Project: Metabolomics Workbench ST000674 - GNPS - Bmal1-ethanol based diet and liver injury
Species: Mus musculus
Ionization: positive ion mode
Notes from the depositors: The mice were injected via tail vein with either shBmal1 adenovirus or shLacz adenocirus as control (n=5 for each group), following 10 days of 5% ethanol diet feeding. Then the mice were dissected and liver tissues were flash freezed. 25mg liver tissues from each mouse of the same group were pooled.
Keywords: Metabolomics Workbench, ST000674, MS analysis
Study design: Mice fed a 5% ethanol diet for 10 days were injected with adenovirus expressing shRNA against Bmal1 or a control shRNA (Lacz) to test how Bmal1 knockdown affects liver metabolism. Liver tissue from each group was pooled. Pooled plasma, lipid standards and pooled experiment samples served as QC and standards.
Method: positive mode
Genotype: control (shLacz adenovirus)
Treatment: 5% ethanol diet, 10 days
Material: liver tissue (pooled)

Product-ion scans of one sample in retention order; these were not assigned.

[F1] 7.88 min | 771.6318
184.0718 ... 2 / 264.2675 ... 5 / 612.6075 ... 22 / 628.5405 ... 2 / 630.5513 ... 20 / 630.6161 ... 69 / 710.5745 ... 2 / 753.6271 ... 10
771.6239 ... 100

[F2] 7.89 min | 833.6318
184.0728 ... 100 / 185.0777 ... 15 / 282.2765 ... 3 / 388.2950 ... 5 / 447.3534 ... 3 / 467.3610 ... 32 / 516.3599 ... 5 / 559.3950 ... 4
560.3914 ... 3 / 577.5305 ... 3 / 578.5157 ... 8 / 604.5253 ... 5 / 604.5677 ... 5 / 631.6240 ... 5 / 636.6193 ... 4 / 650.5141 ... 9
654.6325 ... 7 / 664.5413 ... 5 / 691.6010 ... 6 / 692.6002 ... 47 / 760.5781 ... 7 / 774.5098 ... 11 / 775.6143 ... 16 / 798.6096 ... 4
815.6954 ... 6 / 815.7241 ... 5 / 816.6499 ... 6 / 816.7062 ... 5

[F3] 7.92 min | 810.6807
184.0732 ... 59 / 264.2691 ... 28 / 282.2784 ... 3 / 612.6076 ... 14 / 614.6241 ... 3 / 626.5800 ... 3 / 627.5270 ... 3 / 627.5867 ... 19
630.6154 ... 50 / 648.6282 ... 6 / 669.5897 ... 4 / 750.5722 ... 2 / 751.5783 ... 41 / 792.6677 ... 100

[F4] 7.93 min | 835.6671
184.0735 ... 4 / 652.5959 ... 12 / 776.5872 ... 21 / 835.6602 ... 100

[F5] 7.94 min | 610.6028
311.2588 ... 21 / 313.2743 ... 30 / 337.2743 ... 25 / 339.2881 ... 28 / 575.5018 ... 100 / 577.5054 ... 3 / 593.5123 ... 8

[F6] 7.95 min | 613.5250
239.2371 ... 2 / 265.2526 ... 3 / 266.2565 ... 2 / 313.2727 ... 63 / 314.2769 ... 59 / 339.2884 ... 59 / 340.2922 ... 63 / 577.5188 ... 5
578.5197 ... 100 / 596.5316 ... 11

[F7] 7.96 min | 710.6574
60.0482 ... 3 / 116.1431 ... 4 / 280.2648 ... 4 / 291.2694 ... 2 / 298.2678 ... 6 / 308.2926 ... 3 / 326.2974 ... 4 / 339.2846 ... 2
389.2992 ... 2 / 394.4006 ... 3 / 409.2822 ... 3 / 411.3056 ... 15 / 437.3246 ... 24 / 577.5175 ... 52 / 656.6346 ... 6 / 674.6455 ... 9
692.6525 ... 100 / 710.6563 ... 22

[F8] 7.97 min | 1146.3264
207.0327 ... 1 / 221.0842 ... 1 / 223.0650 ... 1 / 267.0054 ... 2 / 281.0503 ... 3 / 295.1043 ... 1 / 297.0844 ... 1 / 341.0174 ... 4
355.0690 ... 16 / 369.1179 ... 1 / 371.1006 ... 15 / 415.0407 ... 1 / 429.0900 ... 13 / 445.1177 ... 11 / 503.1058 ... 4 / 519.1362 ... 2
577.1099 ... 1 / 577.1307 ... 1 / 741.1976 ... 1 / 835.6351 ... 1 / 889.2251 ... 1 / 1095.2583 ... 1 / 1111.2883 ... 13 / 1146.3241 ... 100

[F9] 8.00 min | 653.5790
59.0634 ... 6 / 81.0711 ... 4 / 239.2357 ... 3 / 245.2281 ... 4 / 246.2293 ... 3 / 263.2355 ... 13 / 264.2393 ... 7 / 265.2534 ... 3
353.2692 ... 17 / 354.2680 ... 16 / 355.2832 ... 46 / 356.2866 ... 49 / 379.2840 ... 68 / 380.2861 ... 97 / 381.2979 ... 40 / 382.3004 ... 50
407.3152 ... 10 / 408.3169 ... 13 / 410.3421 ... 4 / 547.4750 ... 3 / 548.4727 ... 27 / 575.4998 ... 11 / 576.5057 ... 100 / 635.6008 ... 3
636.5069 ... 4

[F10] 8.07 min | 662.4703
203.1796 ... 7 / 269.2263 ... 11 / 287.2375 ... 17 / 339.2900 ... 2 / 341.3054 ... 100 / 361.2746 ... 20 / 627.5339 ... 24 / 645.5449 ... 34

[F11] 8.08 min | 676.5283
81.0709 ... 2 / 121.1014 ... 3 / 135.1142 ... 4 / 145.1004 ... 3 / 163.1462 ... 4 / 175.1511 ... 3 / 181.0853 ... 3 / 197.0791 ... 29
219.1020 ... 4 / 231.1047 ... 3 / 285.2593 ... 4 / 303.2693 ... 9 / 325.2752 ... 5 / 327.2948 ... 8 / 337.2723 ... 5 / 339.2895 ... 62
353.3061 ... 12 / 361.2859 ... 2 / 363.2918 ... 11 / 377.3059 ... 42 / 389.2969 ... 4 / 391.3169 ... 4 / 557.1597 ... 5 / 616.1747 ... 100
641.4890 ... 5 / 641.5473 ... 88 / 659.4944 ... 9 / 659.5579 ... 77

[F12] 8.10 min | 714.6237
121.1017 ... 2 / 131.0858 ... 2 / 135.1174 ... 2 / 243.2109 ... 4 / 257.2262 ... 3 / 265.2524 ... 3 / 313.2527 ... 5 / 323.2732 ... 10
339.2896 ... 100 / 341.2839 ... 18 / 365.3064 ... 2 / 367.3201 ... 16 / 369.2998 ... 8 / 387.2895 ... 11 / 389.3045 ... 2 / 415.3207 ... 41
441.3011 ... 2 / 679.5648 ... 42 / 697.5747 ... 98
